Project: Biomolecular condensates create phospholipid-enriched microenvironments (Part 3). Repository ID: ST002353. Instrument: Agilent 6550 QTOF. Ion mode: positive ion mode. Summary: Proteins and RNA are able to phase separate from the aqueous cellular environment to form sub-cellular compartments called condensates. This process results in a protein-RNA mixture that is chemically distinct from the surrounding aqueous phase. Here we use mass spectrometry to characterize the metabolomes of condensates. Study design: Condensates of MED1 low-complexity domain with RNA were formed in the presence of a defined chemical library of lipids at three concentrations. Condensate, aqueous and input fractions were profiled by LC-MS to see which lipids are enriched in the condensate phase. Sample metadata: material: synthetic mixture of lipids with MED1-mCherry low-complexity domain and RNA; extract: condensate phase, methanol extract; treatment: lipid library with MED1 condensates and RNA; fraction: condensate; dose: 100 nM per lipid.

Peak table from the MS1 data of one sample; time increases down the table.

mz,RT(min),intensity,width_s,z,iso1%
1130.338,1.65,3.5e4,4,-,-
317.056,1.65,2.4e4,10,-,-
453.368,1.65,2.2e4,4,-,-
307.201,1.65,2.0e4,6,-,-
309.209,1.65,1.7e4,9,-,-
241.181,1.65,1.6e4,8,-,-
773.587,1.65,1.6e4,6,-,-
428.382,1.65,1.6e4,9,-,-
238.179,1.65,1.4e4,5,-,-
183.101,1.65,1.3e4,7,-,-
264.195,1.65,1.1e4,5,-,-
236.128,1.65,1.1e4,5,-,-
342.226,1.65,1.1e4,7,-,-
121.100,1.65,9.2e3,5,-,-
251.199,1.65,8.7e3,4,-,-
215.128,1.65,8.4e3,4,-,-
165.054,1.65,8.1e3,5,-,-
810.606,1.66,5.0e4,4,-,-
839.627,1.66,4.6e4,4,-,-
682.181,1.66,3.9e4,4,-,-
662.499,1.66,3.4e4,4,3,106
242.176,1.66,3.2e4,6,-,-
327.298,1.66,2.1e4,4,-,-
256.191,1.66,2.0e4,7,-,-
292.225,1.66,1.2e4,8,-,-
404.335,1.66,8.0e3,5,-,-
694.520,1.68,4.8e4,4,-,-
258.206,1.68,4.2e4,8,-,-
774.584,1.68,2.2e4,4,-,-
740.555,1.70,4.2e4,5,-,-
402.321,1.70,2.3e4,5,-,-
792.576,1.71,4.2e4,12,1,48
240.195,1.71,3.5e4,5,-,-
766.557,1.71,2.5e4,7,-,-
721.507,1.71,2.1e4,20,-,-
551.502,1.71,2.0e4,13,-,-
563.503,1.71,1.9e4,9,-,-
224.164,1.73,2.3e4,21,-,-
281.248,1.75,3.1e4,28,-,-
396.394,1.75,2.1e4,9,-,-
902.394,1.75,2.1e4,26,1,63
502.317,1.75,1.4e4,5,-,-
887.375,1.75,1.2e4,16,-,-
672.532,1.76,2.9e4,10,-,-
312.324,1.76,1.2e4,21,-,-
241.187,1.78,2.2e4,4,-,-
177.088,1.78,1.6e4,47,-,-
359.315,1.78,1.3e4,5,-,-
251.187,1.80,2.1e4,6,-,-
380.014,1.80,2.0e4,12,-,-
150.988,1.83,5.1e4,15,-,-
590.206,1.83,1.9e4,5,-,-
314.096,1.83,1.3e4,34,-,-
788.609,1.85,5.1e4,8,1,49
292.114,1.85,2.8e4,30,-,-
573.180,1.85,1.8e4,6,-,-
301.210,1.85,1.7e4,26,-,-
253.215,1.85,1.6e4,41,-,-
311.305,1.86,1.8e4,5,-,-
189.087,1.88,3.0e4,22,-,-
329.096,1.88,2.6e4,28,-,-
616.478,1.88,1.3e4,25,-,-
187.072,1.90,3.3e4,25,-,-
688.521,1.90,3.2e4,10,1,40
131.081,1.91,3.2e4,24,-,-
272.187,1.91,2.3e4,31,-,-
263.234,1.91,2.2e4,22,-,-
159.076,1.91,2.2e4,24,-,-
192.069,1.91,1.9e4,7,-,-
286.240,1.91,1.8e4,28,-,-
352.232,1.91,1.7e4,37,-,-
251.196,1.91,1.7e4,30,-,-
304.249,1.91,1.6e4,11,-,-
338.234,1.91,1.3e4,22,-,-
209.188,1.91,1.3e4,7,-,-
255.159,1.93,4.1e4,22,1,26
299.258,1.93,3.2e4,39,-,-
192.086,1.93,2.2e4,11,-,-
371.075,1.93,2.0e4,9,-,-
111.044,1.93,1.5e4,20,-,-
369.126,1.93,1.0e4,5,-,-
298.278,1.93,1.0e4,19,-,-
118.086,1.93,9.6e3,9,-,-
287.197,1.95,5.1e4,10,-,-
149.023,1.95,4.2e4,19,-,-
321.129,1.95,4.2e4,20,-,-
335.330,1.95,3.7e4,18,-,-
237.221,1.95,2.8e4,34,-,-
195.136,1.95,2.4e4,34,-,-
271.226,1.95,2.3e4,37,-,-
301.238,1.95,1.8e4,25,-,-
129.065,1.95,1.8e4,28,-,-
370.224,1.95,1.7e4,5,-,-
277.249,1.95,1.7e4,27,-,-
265.182,1.95,1.6e4,38,-,-
171.137,1.95,1.6e4,46,-,-
199.169,1.95,1.6e4,36,-,-
259.157,1.95,1.5e4,30,-,-
421.335,1.95,1.5e4,47,-,-
161.095,1.95,1.5e4,24,-,-
